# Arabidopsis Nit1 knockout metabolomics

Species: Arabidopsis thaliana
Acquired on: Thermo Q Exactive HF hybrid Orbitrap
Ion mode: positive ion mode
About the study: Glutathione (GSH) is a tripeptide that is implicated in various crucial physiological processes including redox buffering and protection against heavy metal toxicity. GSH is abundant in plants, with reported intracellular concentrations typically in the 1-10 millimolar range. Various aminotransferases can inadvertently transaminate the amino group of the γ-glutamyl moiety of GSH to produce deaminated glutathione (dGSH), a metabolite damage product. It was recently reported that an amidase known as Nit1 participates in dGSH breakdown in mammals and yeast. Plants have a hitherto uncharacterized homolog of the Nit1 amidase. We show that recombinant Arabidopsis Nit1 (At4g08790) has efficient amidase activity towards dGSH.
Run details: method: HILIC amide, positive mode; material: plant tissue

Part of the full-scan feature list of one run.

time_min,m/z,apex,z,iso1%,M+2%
7.64,257.0633,1.1e6,-,-,-
7.65,180.0868,4.9e6,1,5,-
7.65,85.0285,1.3e6,-,-,-
7.65,69.0337,1.2e6,-,-,-
7.65,238.0924,1.0e6,-,-,-
7.65,158.0925,6.5e6,-,-,-
7.65,532.1677,5.3e6,1,23,-
7.65,250.0148,4.1e6,-,-,-
7.65,328.1256,1.7e6,-,-,-
7.66,383.1164,6.5e6,1,12,-
7.66,244.0795,3.0e6,-,-,-
7.66,225.0760,1.3e6,-,-,-
7.66,101.0599,1.2e6,-,-,-
7.66,257.1167,1.2e6,-,-,-
7.67,349.1109,2.5e6,-,-,-
7.67,80.2772,2.3e6,-,-,-
7.67,131.1293,1.9e6,-,-,-
7.67,80.2787,1.5e6,-,-,-
7.67,390.1374,1.3e6,-,-,-
7.67,177.0873,1.2e6,-,-,-
7.67,346.0962,1.1e6,-,-,-
7.68,263.0741,4.8e6,1,10,-
7.68,219.0266,3.0e6,-,-,-
7.68,155.5002,1.0e6,-,-,-
7.68,154.1557,3.2e6,-,-,-
7.68,66.1158,2.1e6,-,-,-
7.68,68.1298,1.7e6,-,-,-
7.68,259.1405,1.6e6,-,-,-
7.68,153.6802,1.5e6,-,-,-
7.68,189.1236,1.5e6,-,-,-
7.68,152.6382,1.4e6,-,-,-
7.68,278.0641,1.4e6,-,-,-
7.69,316.1606,4.9e6,1,12,-
7.69,302.1350,4.8e6,1,13,3
7.69,74.0965,4.6e6,1,5,-
7.69,187.0368,4.1e6,-,-,-
7.69,512.2067,3.1e6,1,29,-
7.69,113.0000,2.0e6,-,-,-
7.69,225.0849,1.8e6,-,-,-
7.69,229.0323,1.7e6,-,-,-
7.69,299.1342,1.3e6,-,-,-
7.69,177.1235,1.3e6,-,-,-
7.69,263.0566,1.3e6,-,-,-
7.69,575.2164,1.2e6,-,-,-
7.69,144.1020,1.0e6,-,-,-
7.69,491.1641,6.8e6,1,22,-
7.69,218.1025,1.9e6,-,-,-
7.69,161.0381,1.7e6,-,-,-
7.69,163.0901,1.3e6,-,-,-
7.69,344.1919,1.1e6,-,-,-
7.69,335.1605,1.1e6,-,-,-
7.70,272.1343,8.4e6,1,9,-
7.70,124.0395,7.6e6,1,7,-
7.70,423.0727,6.0e6,1,17,10
7.70,255.1078,4.7e6,1,10,-
7.70,430.1747,2.7e6,1,16,-
7.70,531.1901,2.0e6,-,-,-
7.70,507.1381,1.8e6,1,32,-
7.70,163.0602,1.1e6,-,-,-
7.70,191.1028,1.0e6,-,-,-
7.71,300.1656,6.8e6,1,12,-
7.71,261.1159,4.2e6,-,-,-
7.71,143.0817,1.4e6,-,-,-
7.71,190.1076,1.3e6,-,-,-
7.71,434.1120,1.2e6,-,-,-
7.71,97.0286,1.1e6,-,-,-
7.71,228.1080,8.6e6,1,7,-
7.71,175.1079,3.2e6,-,-,-
7.71,217.0895,2.5e6,-,-,-
7.71,352.2235,2.2e6,1,22,-
7.71,305.1422,2.1e6,-,-,-
7.71,228.1710,2.0e6,-,-,-
7.71,210.0975,1.7e6,-,-,-
7.71,268.1217,1.3e6,-,-,-
7.71,193.0710,1.3e6,-,-,-
7.72,384.1155,7.9e6,-,-,-
7.72,100.0758,7.3e6,-,-,-
7.72,249.0374,6.9e6,1,8,7
7.72,213.1237,3.0e6,1,14,-
7.72,219.1342,2.8e6,1,8,-
7.72,194.1026,2.8e6,1,9,-
7.72,240.2073,1.6e6,-,-,-
7.72,388.1817,1.5e6,1,24,-
7.73,325.1398,5.9e6,1,17,-
7.73,146.0812,5.1e6,1,7,-
7.73,154.0976,3.0e6,-,-,-
7.73,349.0902,2.4e6,-,-,-
7.73,208.0641,1.1e6,-,-,-
7.73,333.1160,4.5e6,1,15,-
7.73,328.1606,3.5e6,1,13,-
7.73,286.0328,1.4e6,1,20,-
7.73,270.0587,1.3e6,-,-,-
7.74,206.1026,2.9e6,1,9,-
7.74,341.0849,1.1e6,-,-,-
7.75,505.2274,2.5e6,1,26,-
7.75,141.0660,2.1e6,-,-,-
7.75,205.0822,1.9e6,-,-,-
7.75,252.1080,1.6e6,-,-,-
7.75,335.1637,1.1e6,-,-,-
7.76,98.0602,5.0e6,-,-,-
